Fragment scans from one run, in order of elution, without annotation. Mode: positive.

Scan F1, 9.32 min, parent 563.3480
121.0282 10
151.0386 5
167.0338 11
196.0601 5
197.0442 12
214.0711 5
252.2683 12
264.2683 100
265.2713 21
274.0914 22
282.2789 16
292.1023 6
492.4771 14
493.4808 6

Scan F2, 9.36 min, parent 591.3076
252.2694 10
264.2686 100
265.2728 23
274.0946 11
278.9986 9
280.9952 6
282.2772 16
292.1039 8
311.1723 8
366.0350 10
381.0304 13
383.0252 6
474.4595 6
492.4752 9

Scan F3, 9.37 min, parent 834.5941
184.0730 40
252.2692 7
264.2680 100
265.2716 19
282.2804 17
462.4680 3
474.4679 11
475.4712 7
492.4781 67
493.4814 23
494.4853 8
654.5308 3
816.5825 10
817.5823 5

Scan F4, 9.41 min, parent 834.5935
184.0730 37
185.0755 4
252.2690 11
264.2676 100
265.2710 19
282.2789 16
283.2827 5
462.4641 7
474.4707 14
492.4764 64
493.4810 25
494.4907 7
816.5761 12
817.5874 6

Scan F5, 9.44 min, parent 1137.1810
264.2682 53
265.2701 9
274.0901 20
292.1011 12
474.4662 16
475.4697 7
492.4773 100
493.4813 40
510.4886 7
654.5311 23
655.5331 9
816.5837 8
856.5760 40
857.5791 20

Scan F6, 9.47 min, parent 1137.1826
264.2682 52
265.2726 11
274.0912 22
282.2775 7
292.1015 14
474.4687 13
492.4762 100
493.4810 30
494.4809 8
510.4900 8
654.5315 22
655.5311 8
856.5759 42
857.5784 21

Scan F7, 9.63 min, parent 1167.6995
264.2684 53
265.2718 9
274.0918 15
282.2792 8
334.1129 18
474.4669 16
475.4707 5
492.4777 100
493.4809 34
494.4839 6
654.5308 13
655.5343 6
816.5847 5
1149.6882 6

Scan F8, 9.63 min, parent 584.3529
121.0281 6
167.0339 7
179.0336 9
196.0601 5
197.0444 9
252.2683 13
264.2679 100
265.2715 22
274.0919 33
282.2771 15
334.1132 8
474.4657 6
492.4766 19
493.4817 7

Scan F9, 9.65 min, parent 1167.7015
264.2684 59
265.2715 11
274.0917 15
282.2787 9
334.1129 17
474.4673 16
475.4710 6
492.4776 100
493.4812 34
494.4849 6
654.5308 14
655.5350 6
816.5848 5
1149.6891 5

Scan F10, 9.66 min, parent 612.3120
252.2697 8
256.0847 5
264.2684 100
265.2716 18
274.0927 11
279.0008 12
280.9969 5
282.2777 12
297.0110 7
316.1043 6
334.1159 5
348.0210 8
381.0317 14
492.4784 10

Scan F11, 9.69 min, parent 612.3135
184.0739 6
236.9888 5
252.2667 12
264.2677 100
265.2711 17
274.0936 8
279.0014 15
282.2783 12
283.2801 5
311.1749 8
348.0174 6
350.0217 5
381.0309 11
492.4826 14

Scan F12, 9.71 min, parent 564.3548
121.0288 16
167.0335 20
197.0442 26
228.2325 19
264.2676 22
266.2838 19
274.0912 46
284.2947 40
292.1018 13
302.3053 13
494.4931 100
495.4981 32
512.5033 28
513.5054 9

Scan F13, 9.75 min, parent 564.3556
121.0285 25
167.0338 19
196.0613 14
197.0444 22
228.2335 25
266.2835 22
274.0923 57
284.2943 56
292.1020 16
302.3059 16
494.4933 100
495.4979 39
512.5039 25
513.5070 15

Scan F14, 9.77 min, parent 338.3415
82.0663 6
86.0976 5
124.9997 16
184.0735 100
185.0739 12
228.2317 5
264.2678 77
265.2729 21
321.3130 5
338.3379 9

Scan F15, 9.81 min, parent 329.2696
74.0629 4
86.0959 9
124.9997 20
184.0714 74
230.8885 4
264.2697 44
265.2710 9
326.3408 23
327.3447 100

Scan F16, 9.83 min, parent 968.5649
131.0841 3
140.0714 2
158.0803 6
176.0924 9
220.0345 9
279.0724 8
385.2743 4
695.5041 100
696.5059 44
697.5090 16
914.5314 8
915.5325 6
932.5344 3
968.5591 7

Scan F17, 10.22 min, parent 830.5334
149.1325 2
184.0731 5
305.2473 41
306.2505 8
348.2896 5
361.2734 26
362.2771 7
379.2843 5
385.2735 2
687.4988 4
689.5142 100
690.5181 52
691.5210 13
830.5337 4

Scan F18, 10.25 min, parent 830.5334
184.0734 5
303.2311 3
305.2472 40
306.2502 8
348.2897 4
361.2736 29
362.2770 6
379.2851 5
385.2730 3
687.4969 6
689.5137 100
690.5170 53
691.5200 13
830.5300 3

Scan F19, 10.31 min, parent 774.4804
184.0728 79
185.0764 4
264.2688 2
520.3385 3
532.4682 4
533.4751 2
676.5098 5
677.5110 3
694.5224 100
695.5262 45
696.5275 12
697.5357 2
772.5883 3

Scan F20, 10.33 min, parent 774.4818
184.0729 93
185.0757 5
520.3394 3
532.4702 5
635.5031 2
676.5111 5
677.5173 3
694.5233 100
695.5268 41
696.5283 10
772.5875 3

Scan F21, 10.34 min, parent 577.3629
121.0274 11
167.0337 16
179.0362 6
197.0440 11
232.0817 7
252.2701 17
264.2678 100
265.2737 24
274.0905 35
282.2775 30
292.1040 7
502.4990 6
520.5100 18
521.5140 7

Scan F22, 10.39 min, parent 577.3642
121.0299 10
167.0340 12
196.0607 5
197.0453 13
214.0718 6
232.0806 5
252.2671 12
264.2686 100
265.2716 20
274.0921 27
275.0984 6
282.2780 24
520.5125 16
521.5150 7

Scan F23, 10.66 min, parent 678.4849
86.0961 1
125.0007 1
184.0726 62
185.0770 5
328.2616 2
329.2669 1
350.2457 6
351.2305 9
376.2582 2
675.4902 2
678.4856 100

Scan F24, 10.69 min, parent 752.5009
184.0723 53
185.0757 5
252.2693 6
264.2685 100
265.2721 18
282.2783 12
474.4666 14
475.4726 5
476.4774 4
492.4769 24
493.4820 8
615.4988 6
654.5322 25
655.5334 12

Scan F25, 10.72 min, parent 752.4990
184.0727 53
252.2682 16
264.2687 100
265.2728 18
282.2776 15
361.2808 5
462.4647 6
474.4671 14
492.4784 22
493.4704 5
615.4999 7
654.5280 34
655.5349 13
750.5326 5

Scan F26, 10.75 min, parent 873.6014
117.0913 2
184.0750 7
186.1220 2
389.2503 2
447.2899 3
505.3345 3
563.3727 3
564.3839 1
621.4197 3
623.4922 1
679.4551 2
795.5605 2
808.4916 6
873.6014 100

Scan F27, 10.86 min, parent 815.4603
119.0859 4
120.9658 9
184.0732 24
487.2197 6
675.5389 4
695.5027 25
696.5078 15
717.4862 100
718.4891 52
719.4982 14
732.4746 5
732.5354 4
812.5077 4
815.4648 47

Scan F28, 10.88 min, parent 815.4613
117.0687 5
120.9669 10
184.0736 26
487.2258 9
671.4969 5
673.5183 4
675.5312 7
695.5027 28
696.5072 14
717.4860 100
718.4863 56
719.4948 14
812.4816 5
815.4619 45

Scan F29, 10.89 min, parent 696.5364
693.5029 10
694.5120 9
696.5390 100

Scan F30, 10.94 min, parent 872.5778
87.0452 2
184.0724 3
200.1239 3
417.2406 2
475.2937 4
533.3305 3
591.3719 3
649.4189 2
707.4576 2
727.5640 2
735.5068 3
765.4940 3
870.6047 2
872.5746 100

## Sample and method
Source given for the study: food metagenome
Instrument: maXis
Extract: ethanol-water (19:1)
Method: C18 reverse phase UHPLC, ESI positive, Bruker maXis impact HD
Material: Herring_raw
Setting: solid material, frozen
Title: GFOP - Food - Beverage - Data set 1
Tags: GFOP, Food, Beverage, FoodOmics, untargeted metabolomics
